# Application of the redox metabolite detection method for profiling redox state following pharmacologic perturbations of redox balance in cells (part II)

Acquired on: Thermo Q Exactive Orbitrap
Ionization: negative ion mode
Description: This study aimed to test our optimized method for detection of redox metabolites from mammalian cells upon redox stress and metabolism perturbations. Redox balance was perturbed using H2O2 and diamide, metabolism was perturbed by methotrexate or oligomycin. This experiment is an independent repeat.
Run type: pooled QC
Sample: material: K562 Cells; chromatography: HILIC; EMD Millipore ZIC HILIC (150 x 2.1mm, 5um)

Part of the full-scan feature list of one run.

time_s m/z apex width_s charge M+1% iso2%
482 144.976 4.0e4 87 - - -
482 373.063 3.9e4 12 - - -
482 335.050 3.3e4 8 - - -
482 213.150 2.6e4 44 - - -
483 331.054 3.0e4 13 - - -
484 185.007 5.3e4 11 - - -
484 152.981 4.7e4 94 - - -
484 187.001 3.8e4 50 - - -
484 295.885 3.6e4 16 - - -
484 201.078 3.3e4 44 - - -
484 172.143 2.9e4 33 - - -
484 173.046 2.8e4 31 - - -
486 156.943 1.7e5 11 - - -
486 222.915 1.3e5 56 - - -
486 349.039 5.6e4 14 - - -
486 211.002 5.0e4 11 - - -
486 337.042 4.7e4 11 - - -
486 107.050 3.5e4 94 - - -
486 78.959 2.7e4 17 - - -
488 245.043 1.1e5 11 - - -
488 157.012 9.7e4 9 - - -
488 220.008 6.3e4 9 - - -
488 345.068 4.5e4 8 - - -
488 166.044 4.0e4 15 - - -
488 172.971 2.9e4 22 - - -
488 297.883 2.9e4 15 - - -
488 123.057 2.9e4 44 - - -
489 293.049 9.4e4 8 - - -
489 321.044 7.8e4 9 - - -
490 378.966 2.0e5 10 1 13 -
490 444.938 8.8e4 10 - - -
490 309.047 7.3e4 8 - - -
490 396.963 4.9e4 12 - - -
490 262.976 4.6e4 10 - - -
490 197.005 4.5e4 9 - - -
490 490.874 3.5e4 6 - - -
490 503.006 3.4e4 7 - - -
490 550.966 3.0e4 7 - - -
490 248.003 2.6e4 15 - - -
490 357.047 2.6e4 21 - - -
490 221.082 2.6e4 9 - - -
492 325.095 5.0e4 10 - - -
492 475.011 2.8e4 9 - - -
493 203.054 1.1e5 9 - - -
493 229.959 1.0e5 12 - - -
493 138.968 6.1e4 13 - - -
493 125.900 5.8e4 13 - - -
493 243.046 4.2e4 9 - - -
493 199.098 4.2e4 24 - - -
493 155.993 4.2e4 11 - - -
493 155.036 3.9e4 11 - - -
493 128.997 3.8e4 44 - - -
493 178.815 3.5e4 11 - - -
493 252.935 3.2e4 9 - - -
493 331.000 3.1e4 12 - - -
493 431.031 3.0e4 4 - - -
493 679.960 3.0e4 11 - - -
493 484.930 2.7e4 11 - - -
493 117.056 2.7e4 35 - - -
494 339.977 8.9e4 14 1 5 -
494 372.949 5.5e4 11 - - -
494 458.932 3.2e4 15 - - -
494 438.921 3.0e4 13 - - -
494 528.984 2.6e4 11 - - -
495 106.996 1.8e5 17 - - -
495 656.974 1.4e5 11 1 30 23
495 634.992 1.0e5 8 1 28 -
495 78.919 8.9e4 13 - - -
495 192.989 8.5e4 11 - - -
495 340.969 8.4e4 13 - - -
495 80.917 7.9e4 11 - - -
495 154.963 7.2e4 11 - - -
495 436.924 6.6e4 6 - - -
495 700.939 6.3e4 9 - - -
495 239.031 5.5e4 7 - - -
495 496.992 4.6e4 11 - - -
495 356.971 4.6e4 10 - - -
495 179.989 4.4e4 28 - - -
495 528.079 4.3e4 15 - - -
495 74.007 4.2e4 11 - - -
495 224.013 4.1e4 8 - - -
495 137.025 4.0e4 11 - - -
495 312.994 3.3e4 15 - - -
495 240.881 2.8e4 7 - - -
496 354.947 3.7e4 13 - - -
496 371.137 2.8e4 9 - - -
497 101.061 2.0e5 59 - - -
497 185.969 1.8e5 13 - - -
497 678.958 1.4e5 9 - - -
497 320.998 1.1e5 11 - - -
497 184.961 9.2e4 13 - - -
497 255.822 9.0e4 4 - - -
497 550.060 5.7e4 13 - - -
497 123.999 5.2e4 17 - - -
497 262.996 4.2e4 8 - - -
497 271.949 4.1e4 9 - - -
497 414.968 3.9e4 6 - - -
497 531.000 3.7e4 12 - - -
497 316.972 3.6e4 9 - - -
497 430.908 3.4e4 9 - - -
497 680.954 3.3e4 7 - - -
497 507.002 3.1e4 9 - - -
497 436.951 3.0e4 13 - - -
497 426.968 2.9e4 9 - - -
499 134.865 2.1e5 24 - - -
499 398.929 1.2e5 13 - - -
499 454.891 1.1e5 10 - - -
499 456.887 1.0e5 7 - - -
499 131.037 9.3e4 22 - - -
499 230.998 8.5e4 9 - - -
499 374.938 5.6e4 8 - - -
499 108.004 4.6e4 13 - - -
499 193.816 4.2e4 20 - - -
499 234.158 4.0e4 9 - - -
499 108.937 3.9e4 15 - - -
499 392.912 3.3e4 7 - - -
499 390.915 3.2e4 11 - - -
499 221.118 3.0e4 12 - - -
499 93.018 2.9e4 46 - - -
499 254.933 2.7e4 11 - - -
499 288.957 2.7e4 13 - - -
500 247.004 6.0e4 12 - - -
501 136.892 1.5e5 17 - - -
501 83.014 9.6e4 22 - - -
501 226.987 9.1e4 9 - - -
501 213.982 8.5e4 15 - - -
501 328.169 7.8e4 13 1 28 41
501 196.065 6.6e4 13 - - -
501 135.895 6.5e4 15 - - -
501 512.849 5.7e4 9 - - -
501 216.993 5.0e4 13 - - -
501 161.842 4.9e4 11 - - -
501 177.845 4.8e4 11 - - -
501 304.016 4.7e4 11 - - -
501 514.846 4.7e4 8 - - -
501 348.889 4.7e4 8 - - -
501 156.968 4.5e4 20 - - -
501 226.982 4.3e4 10 - - -
501 363.972 4.0e4 10 - - -
501 572.805 3.9e4 7 - - -
501 298.047 3.6e4 11 - - -
501 532.925 3.4e4 10 - - -
501 306.013 3.3e4 11 - - -
501 260.787 3.3e4 4 - - -
501 508.829 3.2e4 7 - - -
501 264.781 2.9e4 7 - - -
501 286.880 2.9e4 7 - - -
501 361.975 2.9e4 11 - - -
501 421.931 2.8e4 9 - - -
501 397.935 2.7e4 11 - - -
502 268.801 1.0e5 11 - - -
503 164.836 2.1e5 15 - - -
503 152.884 1.9e5 13 - - -
503 168.836 1.9e5 17 - - -
503 152.872 1.9e5 11 - - -
503 245.007 1.8e5 12 - - -
503 180.991 1.6e5 13 - - -
503 150.887 1.5e5 13 - - -
503 154.869 1.2e5 11 - - -
503 146.867 1.1e5 9 - - -
503 214.996 1.1e5 13 - - -
503 201.802 1.1e5 22 - - -
503 130.889 1.0e5 9 - - -
503 270.798 1.0e5 9 - - -
503 208.935 9.7e4 9 - - -
503 126.904 9.5e4 11 - - -
503 128.892 9.0e4 9 - - -
503 244.023 8.8e4 10 - - -
503 266.804 8.5e4 11 - - -
503 210.842 8.3e4 11 - - -
503 174.829 6.6e4 17 - - -
503 154.881 5.9e4 11 - - -
503 124.988 5.8e4 43 - - -
503 330.920 5.5e4 8 - - -
503 346.892 5.4e4 9 - - -
503 128.901 5.3e4 9 - - -
503 196.985 5.3e4 173 - - -
503 208.845 5.1e4 9 - - -
503 406.903 4.9e4 5 - - -
503 182.988 4.6e4 9 - - -
503 159.845 4.5e4 11 - - -
503 144.007 4.3e4 15 - - -
503 268.914 4.0e4 7 - - -
503 155.866 4.0e4 9 - - -
503 288.877 3.6e4 7 - - -
503 220.984 3.6e4 14 - - -
503 153.869 3.4e4 11 - - -
503 262.784 3.1e4 8 - - -
503 93.001 3.0e4 20 - - -
503 383.048 3.0e4 9 - - -
503 546.958 2.7e4 7 - - -
505 337.042 2.9e4 12 - - -
506 136.863 1.1e5 22 - - -
506 154.928 5.4e4 11 - - -
506 179.842 4.3e4 13 - - -
506 96.989 4.3e4 9 - - -
506 272.795 3.8e4 9 - - -
506 130.087 3.5e4 39 - - -
506 270.910 3.4e4 11 - - -
506 328.757 2.7e4 8 - - -
507 290.088 3.6e4 10 - - -
508 255.822 7.6e4 8 - - -
508 74.962 7.5e4 17 - - -
508 257.819 7.4e4 7 - - -
508 120.057 4.1e4 33 - - -
508 201.114 3.9e4 15 - - -
508 128.997 3.7e4 28 - - -
508 306.986 3.4e4 7 - - -
508 247.994 3.2e4 9 - - -
508 91.040 3.0e4 15 - - -
508 117.056 3.0e4 9 - - -
510 163.908 7.6e4 20 - - -
510 125.900 6.9e4 17 - - -
510 275.054 5.8e4 17 - - -
510 257.982 4.9e4 7 - - -
510 224.013 4.7e4 8 - - -
510 132.032 3.7e4 9 - - -
510 183.031 3.1e4 15 - - -
510 120.972 3.1e4 22 - - -
510 119.947 3.0e4 11 - - -
510 259.816 2.8e4 10 - - -
510 174.909 2.8e4 9 - - -
512 155.108 5.6e4 37 - - -
512 224.083 5.2e4 12 - - -
512 165.906 5.1e4 15 - - -
512 116.973 4.9e4 9 - - -
512 116.960 3.9e4 17 - - -
512 223.997 3.9e4 12 - - -
512 114.056 3.6e4 13 - - -
512 262.908 3.0e4 4 - - -
512 121.052 2.9e4 9 - - -
512 128.973 2.8e4 9 - - -
512 246.898 2.7e4 7 - - -
514 176.010 1.2e5 11 - - -
514 188.940 9.1e4 13 - - -
514 145.051 6.6e4 46 - - -
514 228.932 5.1e4 12 - - -
514 125.024 4.9e4 35 - - -
514 199.098 4.5e4 20 - - -
514 206.047 3.6e4 13 - - -
514 223.798 3.2e4 9 - - -
514 136.033 3.1e4 24 - - -
514 225.150 3.1e4 24 - - -
514 235.134 3.0e4 13 - - -
517 308.099 1.5e5 14 1 13 -
517 122.968 8.8e4 26 - - -
517 131.037 7.3e4 28 - - -
517 156.943 6.9e4 22 - - -
517 152.981 5.1e4 11 - - -
517 245.997 4.7e4 6 - - -
517 187.001 4.6e4 11 - - -
517 137.025 4.2e4 35 - - -
517 222.915 4.1e4 13 - - -
517 397.018 3.6e4 8 - - -
517 245.043 3.6e4 7 - - -
517 133.945 3.1e4 11 - - -
517 140.072 3.1e4 11 - - -
517 123.056 3.1e4 11 - - -
517 242.104 2.9e4 11 - - -
517 285.990 2.8e4 7 - - -
518 259.091 8.6e4 8 - - -
519 292.067 1.8e5 10 1 13 -
519 116.929 9.7e4 35 - - -
519 122.036 6.1e4 41 - - -
519 74.025 5.5e4 13 - - -
519 169.124 4.5e4 41 - - -
519 173.118 3.8e4 28 - - -
519 111.045 3.5e4 26 - - -
519 112.999 3.5e4 17 - - -
519 140.966 3.0e4 9 - - -
519 375.037 2.7e4 13 - - -
520 439.149 3.8e4 11 - - -
521 239.140 8.5e4 40 - - -
521 328.117 7.7e4 13 - - -
521 271.103 7.3e4 9 - - -
521 238.128 5.9e4 11 - - -
521 127.077 5.1e4 26 - - -
521 369.122 5.1e4 9 - - -
521 96.977 4.5e4 17 - - -
521 85.004 4.1e4 17 - - -
521 144.976 4.0e4 9 - - -
521 492.871 4.0e4 5 - - -
521 172.958 3.9e4 11 - - -
521 116.035 3.3e4 17 - - -
521 250.948 3.3e4 17 - - -
521 123.061 3.1e4 11 - - -
521 391.001 2.8e4 9 - - -
521 411.013 2.8e4 15 - - -
523 192.989 1.5e5 13 - - -
523 242.080 1.3e5 11 - - -
523 664.120 8.9e4 14 1 30 -
523 226.049 6.9e4 9 - - -
523 137.036 6.3e4 48 - - -
523 174.041 5.2e4 22 - - -
523 297.883 4.3e4 14 - - -
523 141.092 3.7e4 30 - - -
523 409.148 3.6e4 6 - - -
523 340.204 3.5e4 20 - - -
523 223.134 3.4e4 17 - - -
523 279.233 3.4e4 33 - - -
523 207.139 3.4e4 13 - - -
523 136.052 3.4e4 22 - - -
523 255.019 3.3e4 4 - - -
523 610.160 3.1e4 13 - - -
523 361.126 2.8e4 9 - - -
523 127.003 2.7e4 13 - - -
523 341.073 2.7e4 9 - - -
524 288.120 3.1e4 11 - - -
525 506.106 1.2e5 14 1 15 -
525 341.151 1.2e5 11 - - -
525 188.021 9.9e4 15 - - -
525 192.037 7.9e4 13 - - -
525 324.058 7.9e4 11 - - -
525 334.126 7.0e4 23 - - -
525 140.984 6.6e4 9 - - -
525 186.020 6.1e4 11 - - -
525 327.057 5.7e4 21 - - -
525 283.030 5.7e4 24 - - -
525 327.078 5.5e4 13 - - -
525 346.090 5.0e4 5 - - -
525 146.025 4.6e4 28 - - -
525 149.097 4.4e4 17 - - -
525 370.100 4.1e4 20 - - -
525 270.071 3.8e4 11 - - -
525 282.034 3.1e4 9 - - -
525 170.082 3.0e4 13 - - -
525 328.030 3.0e4 9 - - -
525 377.117 2.9e4 11 - - -
525 152.996 2.9e4 9 - - -
525 397.089 2.9e4 9 - - -
525 448.123 2.7e4 6 - - -
525 265.164 2.7e4 9 - - -
525 589.216 2.7e4 6 - - -
525 236.106 2.6e4 6 - - -
525 343.115 2.6e4 15 - - -
527 212.065 1.9e5 19 - - -
527 224.065 1.7e5 16 - - -
527 304.079 1.4e5 11 1 27 -
527 112.052 1.1e5 24 - - -
527 540.217 7.0e4 6 - - -
527 258.008 5.8e4 17 - - -
527 307.114 5.8e4 15 - - -
527 220.147 5.1e4 40 - - -
527 588.176 3.5e4 11 - - -
527 659.159 3.4e4 10 - - -
527 234.158 3.4e4 35 - - -
527 228.064 3.4e4 16 - - -
527 223.077 2.9e4 26 - - -
527 292.192 2.9e4 6 - - -
527 299.088 2.8e4 9 - - -
527 291.984 2.6e4 6 - - -
528 304.068 1.3e5 10 1 15 -
528 436.167 1.1e5 10 1 24 -
529 283.103 1.3e5 10 - - -
529 293.036 1.3e5 11 - - -
529 168.013 1.1e5 15 - - -
529 83.014 1.1e5 19 - - -
529 305.096 9.9e4 11 - - -
529 354.058 9.6e4 22 - - -
529 328.079 7.5e4 15 - - -
529 250.021 6.4e4 14 - - -
529 198.050 5.9e4 17 - - -
529 322.079 5.7e4 11 - - -
529 170.043 4.9e4 13 - - -
529 357.068 4.7e4 11 - - -
529 294.135 4.6e4 29 - - -
529 282.071 4.6e4 13 - - -
529 326.061 4.4e4 14 - - -
529 411.142 4.1e4 24 - - -
529 155.072 3.9e4 13 - - -
529 369.019 3.9e4 14 - - -
529 242.067 3.1e4 6 - - -
529 154.015 3.1e4 9 - - -
529 546.172 2.9e4 6 - - -
529 283.091 2.9e4 9 - - -
529 331.000 2.7e4 13 - - -
529 228.030 2.7e4 11 - - -
532 314.001 1.2e5 14 - - -
532 155.066 9.2e4 19 - - -
532 332.012 6.6e4 14 - - -
532 98.025 6.5e4 39 - - -
532 293.052 6.0e4 26 - - -
532 349.162 5.8e4 23 - - -
532 473.240 3.9e4 13 - - -
532 132.030 3.9e4 24 - - -
532 353.090 3.8e4 15 - - -
532 249.171 3.4e4 10 - - -
532 165.997 3.4e4 28 - - -
532 328.015 3.3e4 6 - - -
532 112.040 3.1e4 39 - - -
532 494.046 3.1e4 15 - - -
532 255.992 2.9e4 9 - - -
532 136.052 2.8e4 11 - - -
532 265.164 2.8e4 9 - - -
532 258.047 2.8e4 9 - - -
532 175.062 2.7e4 9 - - -
532 211.083 2.7e4 9 - - -
532 315.018 2.6e4 6 - - -
532 228.918 2.6e4 4 - - -
534 236.005 9.3e4 30 - - -
